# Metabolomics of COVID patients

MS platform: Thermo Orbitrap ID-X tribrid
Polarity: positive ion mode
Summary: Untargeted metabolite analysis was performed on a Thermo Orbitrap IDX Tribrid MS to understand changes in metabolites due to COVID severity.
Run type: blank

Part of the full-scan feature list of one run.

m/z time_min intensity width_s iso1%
74.097 1.30 4.8e5 3 -
91.956 1.30 4.6e5 2 -
107.951 1.32 9.6e5 2 -
147.966 1.32 6.0e5 142 -
105.935 1.32 4.0e5 29 -
130.965 1.33 1.5e6 35 -
103.956 1.33 8.1e5 4 -
88.076 1.33 4.4e5 6 -
171.149 1.35 1.2e6 3 -
76.953 1.36 3.6e5 5 -
141.003 1.37 2.0e5 18 -
144.998 1.38 7.7e5 3 -
91.956 1.38 4.8e5 6 -
294.884 1.38 2.1e5 57 -
102.971 1.38 1.5e6 7 -
90.948 1.38 1.4e6 12 -
134.959 1.38 8.8e5 49 -
116.986 1.38 6.4e5 5 -
79.021 1.38 4.5e5 4 -
175.961 1.39 1.8e5 85 -
101.940 1.40 5.0e5 252 -
118.943 1.41 1.3e6 9 -
103.956 1.41 8.3e5 5 -
107.951 1.41 6.9e5 4 -
73.945 1.41 6.2e5 5 -
146.997 1.41 2.4e5 71 -
132.958 1.41 1.0e6 7 -
116.986 1.41 6.6e5 3 3
74.097 1.41 4.9e5 8 -
136.954 1.41 3.5e5 32 -
141.003 1.45 2.5e5 4 -
76.953 1.46 3.2e5 5 -
150.962 1.46 2.2e5 126 -
116.986 1.47 6.5e5 8 -
73.945 1.47 5.2e5 2 -
88.076 1.47 4.7e5 13 -
164.977 1.47 1.4e5 22 -
171.149 1.48 1.2e6 10 -
79.021 1.48 4.1e5 6 -
103.956 1.53 7.8e5 6 -
74.097 1.53 4.9e5 8 -
117.935 1.55 8.6e5 5 3
141.003 1.55 2.7e5 20 -
103.956 1.57 8.1e5 2 -
107.951 1.57 7.5e5 7 -
102.971 1.57 1.5e6 5 -
171.149 1.57 1.2e6 25 -
144.998 1.57 7.8e5 5 -
79.021 1.57 4.6e5 3 -
76.953 1.57 3.3e5 11 -
152.987 1.57 1.4e5 68 -
163.941 1.58 1.9e6 5 -
73.945 1.58 5.8e5 11 -
162.969 1.59 3.5e5 69 -
117.935 1.61 8.9e5 4 -
144.998 1.61 8.5e5 2 3
120.943 1.61 6.6e5 9 -
74.097 1.61 4.4e5 2 -
145.930 1.61 1.3e6 6 -
79.021 1.62 4.2e5 3 -
103.956 1.63 7.2e5 4 -
90.948 1.64 1.1e6 2 -
145.930 1.65 1.4e6 3 -
72.937 1.67 8.8e5 23 -
74.953 1.67 1.9e5 7 -
107.050 1.69 4.4e5 2 -
145.930 1.69 1.4e6 2 -
144.998 1.70 8.5e5 6 -
102.971 1.71 1.4e6 1 -
103.956 1.71 7.4e5 7 -
107.951 1.72 1.1e6 13 -
91.956 1.72 4.6e5 7 -
117.935 1.73 1.2e6 9 -
107.050 1.73 4.2e5 2 -
76.953 1.73 3.7e5 5 -
133.950 1.74 1.6e5 12 -
107.049 1.76 4.7e5 7 -
148.976 1.76 4.8e5 54 -
74.097 1.76 4.6e5 12 6
118.943 1.78 1.5e6 46 -
145.930 1.78 1.6e6 5 -
102.971 1.78 1.5e6 23 -
175.028 1.78 8.8e5 2 -
171.982 1.79 4.6e5 4 7
189.992 1.79 2.7e5 4 12
145.930 1.81 1.6e6 2 -
90.948 1.82 1.2e6 4 -
144.998 1.82 9.1e5 7 -
79.021 1.82 4.4e5 3 -
119.086 1.84 1.4e6 45 -
145.930 1.84 1.7e6 2 -
107.951 1.84 1.2e6 8 -
144.998 1.84 9.0e5 2 -
79.021 1.84 4.9e5 2 -
90.948 1.85 1.2e6 3 -
103.956 1.85 6.7e5 3 -
89.940 1.87 7.4e5 28 -
132.958 1.87 7.1e5 2 -
145.930 1.88 1.7e6 10 2
172.993 1.88 7.7e5 64 -
